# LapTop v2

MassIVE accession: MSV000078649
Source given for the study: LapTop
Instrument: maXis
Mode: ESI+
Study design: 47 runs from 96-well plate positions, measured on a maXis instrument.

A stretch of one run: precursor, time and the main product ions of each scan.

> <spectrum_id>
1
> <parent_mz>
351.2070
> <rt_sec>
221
  105.0687:41
  107.0506:37
  127.0401:38
  155.0527:45
  210.0836:38
  214.1295:38
  235.0933:67
  236.1001:55
  251.1212:71
  277.1091:41
  333.1609:41
  334.2119:38
  349.1578:57
  349.1975:100
//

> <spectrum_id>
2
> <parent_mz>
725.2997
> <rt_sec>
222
  91.0545:54
  129.0675:65
  131.0845:79
  143.0760:57
  151.0779:69
  165.0649:53
  167.0703:86
  181.0485:100
  183.1130:74
  289.1265:52
  307.1764:75
  383.1473:81
  407.2138:58
  453.2759:53
//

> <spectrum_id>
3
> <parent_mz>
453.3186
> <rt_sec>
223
  125.0598:10
  147.0436:13
  150.0700:10
  189.0884:10
  193.0410:9
  225.0702:12
  265.1447:11
  267.1952:9
  393.2211:20
  433.2338:16
  435.2740:24
  436.2700:13
  450.7380:10
  451.2644:100
//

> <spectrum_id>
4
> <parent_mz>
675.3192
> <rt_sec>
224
  137.0599:15
  140.0442:8
  151.0394:100
  152.0442:5
  163.0738:6
  169.0496:13
  177.0896:9
  181.0498:66
  182.0548:9
  189.0900:5
  295.0817:6
  313.0904:8
  335.1853:5
  351.2145:7
//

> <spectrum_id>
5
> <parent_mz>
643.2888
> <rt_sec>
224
  121.0638:14
  137.0611:9
  151.0392:100
  152.0411:41
  152.0574:9
  153.0547:11
  167.0693:32
  177.0534:10
  181.0499:13
  195.0762:10
  221.1358:10
  295.0784:19
  313.0941:10
  385.1259:11
//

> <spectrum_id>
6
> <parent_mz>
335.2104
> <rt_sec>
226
  105.0707:67
  112.9882:80
  126.0602:74
  128.0416:70
  128.8530:74
  129.8912:78
  147.0829:74
  165.0106:78
  167.0710:100
  173.0714:74
  197.0594:71
  198.0572:79
  201.1250:76
  211.1557:68
//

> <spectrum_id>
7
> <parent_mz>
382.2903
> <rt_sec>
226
  123.0698:30
  129.0720:23
  136.0752:28
  151.0403:24
  178.1201:21
  179.1296:25
  192.1419:20
  262.2148:63
  263.2231:21
  290.2111:100
  291.2137:58
  308.2236:42
  347.1876:19
  380.2122:21
//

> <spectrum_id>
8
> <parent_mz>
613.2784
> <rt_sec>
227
  107.0473:56
  147.0396:31
  152.0489:26
  167.0709:100
  173.0577:39
  175.1075:30
  181.0490:30
  223.0341:25
  351.2135:34
  352.2195:33
  367.2112:27
  387.1393:37
  435.2813:30
  611.3368:46
//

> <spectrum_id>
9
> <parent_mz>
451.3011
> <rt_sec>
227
  131.0829:30
  193.1348:38
  225.1078:40
  249.1446:100
  295.1479:29
  333.1629:30
  335.1430:25
  365.1382:27
  365.2183:24
  433.2533:32
  435.2702:87
  436.2583:29
  449.2155:98
  449.2490:40
//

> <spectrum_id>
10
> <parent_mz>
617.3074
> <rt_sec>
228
  105.0685:37
  119.0841:56
  127.0737:32
  133.0989:37
  139.0773:36
  167.0716:54
  203.1097:47
  231.0218:39
  232.1406:41
  275.0715:40
  335.0952:100
  365.2015:46
  485.2175:39
  615.2247:50
//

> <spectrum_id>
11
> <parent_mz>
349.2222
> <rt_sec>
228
  119.0885:50
  119.1037:58
  126.0335:51
  151.0430:55
  153.0946:53
  170.0787:63
  206.1306:51
  207.0919:89
  207.1354:100
  209.0904:51
  249.1358:55
  251.0561:56
  263.1345:50
  347.1724:59
//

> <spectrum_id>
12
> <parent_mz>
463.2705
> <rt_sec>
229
  107.0485:100
  121.0652:22
  131.0508:29
  137.0585:19
  146.0695:18
  147.0791:33
  159.0799:21
  171.0830:21
  173.0590:23
  267.0954:18
  286.1518:18
  307.1646:25
  374.1882:20
  461.2581:20
//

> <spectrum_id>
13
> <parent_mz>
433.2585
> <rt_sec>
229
  107.0501:100
  121.0629:32
  131.0500:81
  133.0628:31
  145.0664:33
  147.0824:49
  149.0594:28
  157.0644:43
  173.0957:50
  181.0485:32
  203.0717:28
  213.1256:29
  307.1699:49
  433.2585:31
//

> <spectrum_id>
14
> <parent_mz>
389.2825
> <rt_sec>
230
  123.0450:65
  151.0721:40
  167.0701:30
  205.1311:29
  251.0711:29
  251.1253:55
  265.1221:27
  292.0722:40
  329.1310:31
  333.1607:32
  334.1756:36
  342.0920:27
  371.1786:30
  373.1997:100
//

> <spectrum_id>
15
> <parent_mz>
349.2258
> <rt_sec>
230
  96.1251:57
  100.9991:62
  135.0832:64
  143.1378:62
  145.0969:55
  164.1026:62
  165.0709:72
  167.0673:65
  205.0814:80
  206.8222:54
  255.7200:64
  275.8156:65
  333.2047:57
  347.1788:100
//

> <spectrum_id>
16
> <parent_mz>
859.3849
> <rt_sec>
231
  121.0611:11
  121.1008:14
  133.0643:11
  147.0481:10
  167.0707:11
  181.0521:11
  193.1261:19
  245.1415:12
  247.1320:10
  263.1686:13
  272.1027:14
  331.1251:11
  441.1499:100
  442.1552:35
//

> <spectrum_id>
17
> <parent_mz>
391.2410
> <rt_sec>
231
  105.0701:42
  109.0652:32
  123.0794:34
  146.0982:24
  165.1255:59
  181.0728:26
  214.1218:26
  225.0849:35
  228.1322:26
  238.0748:29
  247.1090:31
  363.1424:25
  373.1997:52
  389.2509:100
//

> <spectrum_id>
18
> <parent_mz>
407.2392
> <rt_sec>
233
  133.8966:19
  165.0743:22
  168.0797:25
  180.0680:23
  219.1045:18
  251.1243:100
  252.1291:53
  279.1708:20
  293.1393:59
  295.1452:36
  365.1989:23
  389.1953:39
  405.1841:53
  405.2198:23
//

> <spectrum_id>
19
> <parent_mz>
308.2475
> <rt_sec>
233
  94.0660:12
  122.0594:99
  123.0674:35
  135.0709:10
  136.0757:71
  137.0818:19
  150.0905:12
  162.0887:13
  178.1200:10
  179.1312:27
  192.1375:44
  262.2170:17
  290.2115:100
  291.2149:19
//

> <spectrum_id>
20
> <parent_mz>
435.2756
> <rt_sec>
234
  135.0828:72
  152.0537:100
  178.0564:79
  181.0477:99
  181.1049:68
  196.0668:74
  207.1080:81
  245.1373:100
  247.9913:71
  293.0855:68
  363.2370:76
  417.2198:92
  433.2164:87
  433.2525:99
//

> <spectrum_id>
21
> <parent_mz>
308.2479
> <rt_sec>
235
  94.0667:27
  109.1006:21
  122.0600:50
  123.0676:42
  136.0764:77
  137.0829:27
  148.0742:20
  150.0918:25
  179.1313:30
  192.1380:30
  206.1552:34
  262.2150:37
  290.2105:100
  291.2169:30
//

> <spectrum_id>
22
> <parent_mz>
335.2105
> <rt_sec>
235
  111.0810:63
  114.0921:57
  115.0498:58
  123.0442:55
  124.0857:56
  148.0636:70
  150.0533:68
  153.0951:87
  167.0803:58
  186.1030:58
  206.1018:55
  234.2061:60
  298.0735:59
  333.1689:100
//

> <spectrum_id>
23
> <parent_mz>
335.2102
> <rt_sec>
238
  91.0544:37
  103.0518:57
  115.0531:46
  116.0848:39
  135.9734:35
  138.9906:35
  163.1106:40
  167.0734:100
  169.1057:37
  187.8735:37
  192.0145:39
  256.8437:37
  333.1671:41
  333.1904:57
//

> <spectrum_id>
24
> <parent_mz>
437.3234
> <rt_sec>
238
  107.0876:15
  119.0852:15
  184.0958:12
  211.1572:12
  222.8620:13
  235.0924:15
  258.2159:13
  295.1490:12
  335.1833:13
  363.2108:20
  365.2060:14
  377.2274:16
  419.2706:17
  435.2350:100
//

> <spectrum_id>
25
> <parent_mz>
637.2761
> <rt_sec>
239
  197.1356:45
  229.1266:44
  237.1063:47
  290.2084:56
  335.1797:48
  336.1897:99
  351.2119:62
  369.2228:45
  395.1311:47
  440.1409:61
  441.1505:64
  635.2147:88
  635.3421:81
  635.3699:100
//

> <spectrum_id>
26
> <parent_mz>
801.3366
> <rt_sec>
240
  131.0868:64
  141.0677:57
  149.0576:90
  163.0739:65
  167.0675:61
  185.0998:55
  187.1118:53
  247.1646:63
  322.1906:54
  327.1100:56
  367.2086:56
  399.1440:77
  408.1134:70
  435.2423:100
//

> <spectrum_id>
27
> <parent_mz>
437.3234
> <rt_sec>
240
  133.1041:9
  146.0310:9
  223.1488:12
  225.1148:10
  263.1181:10
  265.1024:11
  268.1026:9
  377.2343:15
  386.1296:9
  417.2551:12
  419.2750:26
  434.2592:13
  435.2341:100
  435.2710:76
//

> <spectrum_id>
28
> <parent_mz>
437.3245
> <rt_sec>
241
  159.0824:12
  163.0840:16
  175.0786:19
  234.1212:13
  251.1226:17
  278.9320:12
  283.2093:12
  335.1834:16
  417.2225:28
  419.2748:39
  419.3126:22
  420.2787:16
  435.2333:100
  435.2690:89
//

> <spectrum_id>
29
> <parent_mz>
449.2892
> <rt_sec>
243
  145.1025:65
  147.0420:60
  165.0924:50
  227.1224:100
  263.1176:49
  265.1383:76
  291.1543:51
  309.1638:59
  335.1827:66
  403.2586:50
  431.2360:86
  433.2522:47
  447.2305:55
  447.2845:90
//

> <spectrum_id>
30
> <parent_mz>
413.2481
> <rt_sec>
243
  105.0675:58
  116.0741:50
  118.0384:81
  119.0809:63
  143.0838:64
  159.0448:51
  167.0734:46
  175.0865:49
  181.0473:100
  181.0715:74
  186.0843:48
  227.0658:59
  233.0726:94
  397.2039:54
//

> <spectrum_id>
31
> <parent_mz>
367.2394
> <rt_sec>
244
  95.0883:33
  112.9904:37
  118.8803:35
  131.0997:37
  144.0982:33
  177.1635:35
  193.1045:60
  215.0879:35
  226.0258:34
  277.0952:44
  349.2054:40
  350.1976:38
  365.2020:52
  365.2320:100
//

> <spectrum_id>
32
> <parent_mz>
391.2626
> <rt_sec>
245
  107.0862:41
  125.0935:66
  129.0698:57
  149.0222:39
  162.0280:44
  213.1135:61
  226.1304:32
  227.1252:38
  232.1253:41
  245.1391:100
  249.0872:40
  262.1198:35
  355.2098:39
  373.2166:54
//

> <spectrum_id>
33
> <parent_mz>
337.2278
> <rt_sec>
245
  83.9191:20
  107.0533:21
  129.0698:19
  147.0469:20
  167.0708:49
  168.0800:21
  172.0867:21
  172.9721:25
  211.0647:21
  224.0986:22
  243.1211:22
  293.1880:19
  314.8021:20
  335.1832:100
//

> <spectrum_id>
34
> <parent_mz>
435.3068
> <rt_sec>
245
  96.9261:37
  105.0730:38
  173.0898:32
  175.1076:31
  275.1555:32
  291.1859:40
  335.1874:58
  336.1888:39
  377.2254:44
  401.2287:31
  417.2598:69
  419.2761:53
  433.2210:100
  433.2523:100
//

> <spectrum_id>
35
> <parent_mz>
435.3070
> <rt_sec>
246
  110.0796:36
  135.1214:39
  147.0854:41
  177.0892:38
  181.0529:40
  217.1458:38
  326.0929:55
  335.1801:47
  377.1944:36
  378.2534:47
  417.2631:100
  419.2653:38
  433.2170:68
  433.2523:99
//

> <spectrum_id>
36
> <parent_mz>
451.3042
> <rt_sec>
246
  105.0695:18
  183.1082:13
  251.1246:16
  251.1605:15
  279.1653:14
  335.1815:100
  336.1885:16
  337.1782:15
  349.2012:19
  393.2239:35
  394.2277:13
  433.2567:30
  448.2942:16
  449.2497:52
//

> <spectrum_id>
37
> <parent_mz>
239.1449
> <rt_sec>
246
  75.0216:11
  101.0610:12
  104.9194:14
  105.0333:100
  115.0564:13
  132.8656:12
  142.9807:10
  149.0623:11
  149.0963:11
  163.0740:27
  175.0417:10
  185.1305:11
  198.0656:11
  199.0688:11
//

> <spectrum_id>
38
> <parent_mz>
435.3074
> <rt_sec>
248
  105.0294:36
  151.0745:32
  195.0963:32
  220.0830:36
  251.1233:31
  333.1522:36
  335.1838:77
  336.1876:38
  377.2336:72
  378.2242:35
  417.2251:38
  417.2563:100
  433.2184:51
  433.2561:92
//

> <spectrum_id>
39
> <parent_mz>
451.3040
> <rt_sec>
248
  135.0798:22
  227.1335:16
  251.1258:18
  305.1677:21
  309.1674:19
  333.1916:16
  335.1811:100
  336.1884:32
  377.1895:25
  378.1980:26
  393.2245:19
  433.2509:32
  434.2634:25
  449.2511:59
//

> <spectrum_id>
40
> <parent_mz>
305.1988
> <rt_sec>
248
  91.0506:52
  123.1215:54
  130.0634:69
  137.0600:100
  141.8322:50
  145.0713:57
  155.0808:73
  158.0357:51
  168.0798:50
  187.0375:55
  195.0797:55
  197.0817:89
  219.1812:52
  302.8960:54
//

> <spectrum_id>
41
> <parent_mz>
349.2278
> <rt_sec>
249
  95.0917:67
  117.0186:63
  145.0211:62
  153.0560:61
  154.0761:59
  161.0953:58
  163.1207:65
  189.1321:61
  202.1247:64
  203.1037:100
  274.0647:60
  276.0633:66
  331.1819:63
  347.1828:63
//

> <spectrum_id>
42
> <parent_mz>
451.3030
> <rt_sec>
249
  195.1006:12
  233.1129:11
  251.1260:33
  291.1531:20
  293.1332:15
  309.1700:23
  335.1829:100
  375.1659:11
  375.2148:17
  377.1941:18
  393.2260:35
  433.2564:20
  434.2512:19
  449.2501:58
//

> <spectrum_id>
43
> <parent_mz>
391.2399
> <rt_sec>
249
  115.0575:39
  165.1293:54
  177.1396:44
  181.0917:51
  190.0768:38
  206.1163:47
  211.0878:39
  233.0847:39
  249.2426:43
  270.0828:39
  289.2650:38
  374.1937:56
  375.2187:63
  389.1899:100
//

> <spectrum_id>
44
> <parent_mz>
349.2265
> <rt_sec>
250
  95.0519:72
  97.0691:88
  107.0856:100
  123.0764:79
  127.0536:71
  147.0807:72
  149.0625:75
  159.0700:76
  159.1427:89
  165.0286:76
  179.1329:75
  182.1557:79
  197.0289:71
  347.1844:94
//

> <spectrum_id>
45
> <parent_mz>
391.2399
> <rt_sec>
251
  91.0545:46
  95.0868:43
  105.0731:34
  147.1024:32
  149.0280:48
  162.0558:35
  167.0503:39
  192.0531:33
  193.1165:34
  215.1025:43
  227.1394:33
  247.1293:40
  373.1968:53
  389.1970:100
//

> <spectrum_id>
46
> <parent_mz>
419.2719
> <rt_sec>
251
  97.1002:27
  111.0788:19
  125.0961:15
  157.0866:27
  161.0953:15
  171.1014:48
  177.0576:15
  213.1095:39
  227.1277:100
  231.1290:35
  245.1382:52
  246.1448:19
  261.1021:19
  417.2318:18
//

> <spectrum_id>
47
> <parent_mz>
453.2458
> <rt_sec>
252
  109.1013:14
  120.0954:11
  125.0949:13
  209.0795:47
  235.0958:13
  251.1257:26
  265.1035:11
  309.1654:28
  335.1840:19
  336.1747:11
  433.2199:11
  433.2563:23
  450.2421:12
  451.2681:100
//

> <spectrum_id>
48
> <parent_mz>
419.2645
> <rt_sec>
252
  107.0881:35
  111.0787:34
  117.0691:40
  125.0953:32
  167.0663:49
  171.0985:44
  181.0482:53
  213.1113:57
  214.1094:37
  227.1257:100
  231.1202:67
  245.1391:36
  261.1139:41
  401.2315:57
//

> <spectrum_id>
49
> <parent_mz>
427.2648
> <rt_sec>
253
  107.0862:67
  108.0548:65
  165.1318:45
  171.1014:54
  177.1052:43
  179.1115:44
  211.0967:97
  217.1469:100
  227.1271:83
  239.1236:97
  245.1359:58
  261.1129:56
  267.1203:58
  425.2430:79
//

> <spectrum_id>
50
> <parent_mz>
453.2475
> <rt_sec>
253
  111.0808:10
  123.0409:14
  203.1210:9
  209.0811:10
  245.1546:9
  251.1243:14
  261.1145:13
  265.1076:12
  309.1639:10
  335.1836:18
  351.2127:10
  433.2603:33
  449.9697:10
  451.2665:100
//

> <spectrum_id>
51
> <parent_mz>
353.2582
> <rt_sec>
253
  93.0846:21
  100.8674:14
  109.0659:21
  111.0771:14
  127.9089:16
  148.9920:14
  151.0427:15
  163.0750:16
  163.1116:14
  206.0706:14
  247.0935:14
  254.1228:17
  262.0549:15
  351.2137:100
//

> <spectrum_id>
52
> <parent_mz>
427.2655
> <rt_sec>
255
  105.0679:39
  131.0883:34
  153.0904:44
  157.0997:36
  182.0911:42
  211.0939:100
  217.1436:50
  227.1262:51
  239.1304:58
  245.1408:33
  261.1171:37
  262.1580:31
  267.1148:71
  425.2488:50
//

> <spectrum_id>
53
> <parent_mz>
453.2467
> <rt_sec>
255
  105.0670:16
  113.1067:11
  187.0784:11
  227.8051:12
  251.1550:12
  261.1041:18
  267.1691:13
  307.1506:11
  319.1070:12
  335.1866:16
  352.2252:12
  433.2524:45
  434.2561:14
  451.2659:100
//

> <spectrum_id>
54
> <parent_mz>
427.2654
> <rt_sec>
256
  123.0774:43
  145.1073:28
  148.0517:28
  171.1033:44
  207.0596:30
  211.0128:27
  211.0940:70
  227.1227:57
  245.0598:47
  261.1074:57
  267.1257:34
  297.1647:27
  362.1695:30
  425.2557:100
//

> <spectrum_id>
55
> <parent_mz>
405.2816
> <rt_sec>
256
  97.1012:24
  107.0849:33
  125.0961:35
  153.0898:26
  171.1013:100
  172.1031:16
  189.1121:15
  217.1436:55
  227.1273:49
  245.1362:77
  295.1893:12
  369.2310:20
  387.2352:44
  388.2412:13
//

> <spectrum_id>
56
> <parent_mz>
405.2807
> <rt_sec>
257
  95.0558:21
  97.1013:30
  107.0851:37
  125.0980:26
  153.0898:21
  171.1019:100
  217.1435:56
  227.1271:70
  245.1372:85
  246.1419:41
  277.1910:19
  291.1624:19
  387.2383:31
  403.2132:26
//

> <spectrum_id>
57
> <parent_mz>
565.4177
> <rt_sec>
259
  153.0906:10
  219.0962:8
  224.0989:8
  245.1409:8
  325.1609:12
  339.1260:8
  351.1700:10
  447.2648:9
  451.2105:10
  452.2364:8
  493.2427:8
  562.3364:12
  563.2874:25
  563.3564:100
//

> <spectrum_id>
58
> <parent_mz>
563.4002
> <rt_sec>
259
  151.0352:55
  151.0726:100
  251.0828:51
  261.1051:79
  295.1510:60
  309.0182:54
  321.1569:56
  323.1886:52
  325.1558:52
  365.1883:48
  463.2599:48
  561.3389:57
  561.3926:50
  561.4350:59
//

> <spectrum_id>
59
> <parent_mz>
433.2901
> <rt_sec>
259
  148.0664:59
  151.0405:60
  179.0866:74
  181.0530:58
  207.0637:64
  208.0744:69
  249.1433:72
  291.1930:74
  333.1703:100
  333.1951:58
  377.2355:79
  418.2589:62
  431.2081:81
  431.2283:80
//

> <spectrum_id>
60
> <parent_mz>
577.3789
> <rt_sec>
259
  144.0649:36
  149.0674:40
  167.0732:52
  222.1414:36
  333.1674:37
  337.2014:59
  351.2035:53
  365.1762:53
  391.2231:37
  392.2539:33
  437.2657:38
  463.2673:58
  561.3317:49
  575.3134:100
//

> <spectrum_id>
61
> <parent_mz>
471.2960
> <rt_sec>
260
  95.0849:22
  155.1220:18
  181.1202:25
  191.0665:18
  193.8071:18
  197.0634:18
  209.1127:17
  248.1482:27
  251.1929:17
  261.1132:30
  284.2377:18
  335.1433:19
  469.2387:100
  469.3503:21
//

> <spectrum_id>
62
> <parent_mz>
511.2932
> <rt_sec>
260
  95.0849:25
  107.0828:33
  137.0527:32
  167.0731:29
  267.1562:33
  273.1635:24
  302.0524:27
  348.2211:26
  403.2349:31
  459.2553:24
  479.2834:28
  509.2395:100
  509.3062:86
  509.3427:27
//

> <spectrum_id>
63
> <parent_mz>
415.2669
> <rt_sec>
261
  97.0997:24
  105.0685:22
  107.0845:39
  117.0692:21
  125.0949:68
  135.0821:32
  154.1180:17
  171.1006:100
  179.0396:22
  181.0542:17
  200.1448:17
  227.1264:76
  259.0961:17
  413.2185:20
//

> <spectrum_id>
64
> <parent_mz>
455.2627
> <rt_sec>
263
  97.1029:24
  109.0632:16
  145.0760:17
  171.1013:20
  172.1041:17
  211.0966:53
  219.0840:20
  245.1375:39
  255.0968:17
  267.1207:100
  268.1210:23
  269.1275:16
  285.1245:20
  337.1624:17
//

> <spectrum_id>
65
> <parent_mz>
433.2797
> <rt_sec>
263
  97.1006:38
  101.0599:16
  107.0845:38
  125.0959:31
  153.0914:16
  166.0903:14
  171.1015:76
  227.1254:100
  228.1272:34
  245.1378:84
  245.1759:14
  246.1419:20
  397.2193:19
  415.2433:27
//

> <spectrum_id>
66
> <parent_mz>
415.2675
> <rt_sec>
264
  97.1009:40
  107.0877:16
  119.0898:21
  125.0955:27
  137.0608:17
  171.1011:71
  171.1286:27
  181.0449:20
  189.1102:21
  209.1137:18
  227.1279:100
  233.0848:16
  236.1031:17
  245.1395:17
//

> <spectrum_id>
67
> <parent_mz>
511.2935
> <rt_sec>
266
  111.0834:33
  119.0820:32
  163.1138:50
  167.0665:37
  193.1569:38
  211.0894:31
  267.1201:100
  293.1285:31
  293.1678:53
  323.1422:96
  347.1789:39
  508.3112:36
  509.2666:43
  509.3196:55
//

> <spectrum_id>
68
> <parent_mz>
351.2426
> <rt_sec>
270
  115.0564:66
  137.0631:78
  145.0649:65
  160.0369:65
  163.0473:65
  163.1131:67
  169.9905:71
  199.0969:67
  207.1425:68
  209.1478:67
  253.1031:67
  333.2051:78
  349.1943:90
  349.2296:100
//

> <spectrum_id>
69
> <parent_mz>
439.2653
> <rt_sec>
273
  101.0569:20
  105.0721:22
  175.1168:31
  183.1077:25
  197.1360:20
  203.1747:22
  209.1176:26
  223.1157:21
  231.1365:23
  249.1473:29
  279.0978:20
  436.2698:100
  437.2616:54
  437.2681:39
//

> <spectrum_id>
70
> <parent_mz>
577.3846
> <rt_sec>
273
  249.1455:63
  305.1463:53
  321.1780:59
  333.2032:66
  379.2134:54
  379.2457:52
  437.2503:51
  461.2530:56
  463.2587:78
  519.2853:53
  520.2862:52
  521.3016:76
  561.3370:86
  575.3215:100
//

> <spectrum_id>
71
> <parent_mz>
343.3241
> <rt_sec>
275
  105.0326:10
  109.1010:9
  183.1730:12
  184.1724:6
  240.2324:100
  241.2338:17
//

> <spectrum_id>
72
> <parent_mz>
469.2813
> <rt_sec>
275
  107.0851:79
  115.0522:85
  142.0929:64
  155.0972:64
  171.1236:74
  179.1035:93
  207.0938:69
  225.1150:88
  251.1234:76
  351.2124:100
  465.2619:64
  466.2207:62
  467.2186:62
  467.2643:78
//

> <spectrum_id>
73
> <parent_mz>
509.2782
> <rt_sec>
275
  133.0995:32
  135.0844:26
  149.0963:23
  153.0905:24
  177.1413:21
  205.1268:28
  217.1224:20
  249.1433:24
  263.1570:22
  265.1357:21
  435.2738:22
  506.2962:41
  506.3313:26
  507.2885:100
//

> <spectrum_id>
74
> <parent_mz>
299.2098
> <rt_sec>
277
  105.0335:12
  147.0432:11
  165.0692:19
  175.1470:11
  179.1009:12
  181.0718:12
  181.1273:15
  197.0595:22
  198.0657:14
  199.0723:12
  211.0709:18
  213.0629:14
  240.2326:100
  251.1438:16
//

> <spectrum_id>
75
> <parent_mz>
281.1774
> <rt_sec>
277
  107.0479:52
  115.0555:44
  117.0674:22
  128.0625:31
  152.0625:21
  153.0710:42
  154.0738:23
  165.0697:35
  181.0639:38
  183.0795:28
  199.0754:36
  211.0749:100
  213.0885:26
  225.0871:32
//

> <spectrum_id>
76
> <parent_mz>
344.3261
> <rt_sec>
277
  105.0328:15
  109.1075:8
  115.0480:10
  139.0351:9
  163.0724:17
  183.1739:21
  190.0768:8
  197.1209:8
  200.1196:9
  240.2313:100
  241.2329:45
  284.1002:8
  296.2125:9
  319.1213:9
//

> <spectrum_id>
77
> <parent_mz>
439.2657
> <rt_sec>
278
  103.0538:45
  107.0861:35
  121.0627:75
  157.1029:35
  159.1164:46
  175.0365:35
  209.1210:47
  212.0934:39
  251.1236:57
  267.1242:50
  268.1158:46
  436.2280:38
  436.2729:100
  437.2729:64
//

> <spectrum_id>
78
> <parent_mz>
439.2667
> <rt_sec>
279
  95.0247:63
  145.0762:54
  161.0916:87
  171.1060:76
  182.0939:54
  188.1489:99
  201.1590:56
  211.0893:64
  245.1376:74
  250.1444:53
  251.1247:62
  267.1180:54
  436.2768:80
  437.2701:100
//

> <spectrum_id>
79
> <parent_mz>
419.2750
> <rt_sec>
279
  125.0954:40
  137.0585:30
  164.0415:29
  175.1470:33
  195.1076:27
  209.1249:30
  227.1312:59
  233.1217:100
  245.1341:51
  270.1220:31
  279.1613:27
  361.2391:31
  399.2277:32
  417.2675:32
//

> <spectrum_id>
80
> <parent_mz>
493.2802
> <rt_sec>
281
  107.0835:8
  123.0785:10
  133.0973:8
  159.1126:11
  167.0699:9
  171.1029:14
  211.0944:11
  249.1094:100
  250.1091:25
  267.1239:11
  267.1534:11
  305.1368:59
  491.2833:14
  491.2950:16
//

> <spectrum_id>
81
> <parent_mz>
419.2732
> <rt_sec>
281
  97.0985:50
  122.9032:34
  159.1252:34
  166.0956:63
  176.0430:34
  211.0920:34
  227.1276:100
  233.1151:46
  241.1577:35
  245.1368:45
  303.1544:36
  344.1955:35
  401.2196:35
  417.2596:74
//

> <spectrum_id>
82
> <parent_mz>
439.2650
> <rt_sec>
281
  97.0684:52
  117.0703:86
  123.8929:53
  149.1110:55
  163.1120:53
  169.1051:52
  190.9909:53
  205.1099:52
  219.9623:52
  265.1740:57
  418.2738:69
  436.2795:55
  436.2881:84
  437.2768:100
//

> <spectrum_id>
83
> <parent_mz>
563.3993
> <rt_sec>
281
  157.0868:21
  162.0584:22
  177.0557:29
  199.0933:28
  227.1257:22
  267.1558:29
  305.1722:23
  337.2038:21
  447.2753:29
  448.2730:28
  503.2982:22
  543.3417:24
  545.3426:25
  561.3364:100
//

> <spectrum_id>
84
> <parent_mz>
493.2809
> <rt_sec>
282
  104.0494:13
  119.0885:15
  146.1055:13
  147.0821:15
  159.0724:16
  165.1257:15
  167.0789:16
  249.1067:100
  250.1122:46
  419.2437:13
  435.2716:19
  474.2525:17
  491.2729:35
  491.2932:54
//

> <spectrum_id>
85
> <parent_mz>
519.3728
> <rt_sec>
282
  123.0818:25
  151.0756:21
  167.0683:21
  203.1049:23
  221.1139:21
  269.1848:25
  335.1802:24
  363.2091:25
  403.2093:37
  419.2324:33
  461.3079:22
  501.3210:23
  502.3180:22
  517.3077:100
//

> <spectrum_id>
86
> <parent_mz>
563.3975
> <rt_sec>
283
  121.0649:23
  145.0311:19
  177.0554:26
  217.0834:18
  227.1273:31
  249.1476:21
  251.1203:22
  335.1790:19
  373.1895:17
  419.2411:17
  447.2728:26
  463.2671:23
  545.3460:27
  561.3410:100
//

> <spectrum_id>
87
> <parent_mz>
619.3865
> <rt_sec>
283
  125.0992:9
  131.0838:15
  227.1263:12
  319.1177:9
  347.1931:9
  350.1963:9
  381.2090:8
  395.1978:8
  419.2447:12
  503.2955:10
  519.3305:12
  561.3336:10
  617.3630:29
  619.3784:100
//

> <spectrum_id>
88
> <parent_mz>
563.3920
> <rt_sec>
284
  133.1030:25
  153.0912:17
  171.1011:32
  249.1499:17
  305.1671:17
  319.1963:21
  335.1856:28
  363.2134:19
  445.2648:23
  449.2730:18
  463.2653:20
  545.3378:22
  561.2874:26
  561.3405:100
//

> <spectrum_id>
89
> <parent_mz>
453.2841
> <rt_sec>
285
  107.0841:34
  145.1025:20
  149.0915:29
  161.0953:24
  163.1096:38
  164.1110:23
  209.1168:23
  210.1182:21
  211.0792:25
  227.1231:30
  233.1508:23
  251.1359:19
  265.1379:20
  451.2666:100
//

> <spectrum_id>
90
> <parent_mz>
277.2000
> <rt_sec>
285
  105.0703:73
  110.9933:74
  115.0535:86
  129.0359:70
  133.0560:82
  145.1001:71
  154.0613:100
  161.0625:73
  177.0496:85
  188.1161:80
  190.0850:82
  209.0473:88
  215.1724:76
  219.1225:76
//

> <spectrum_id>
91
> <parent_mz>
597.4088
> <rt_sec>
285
  125.0927:30
  135.1186:36
  191.1086:26
  211.0919:33
  307.1854:43
  337.1571:27
  353.2299:64
  379.2092:35
  409.2582:74
  427.2072:32
  437.2516:26
  439.2269:36
  579.3623:26
  595.3456:100
//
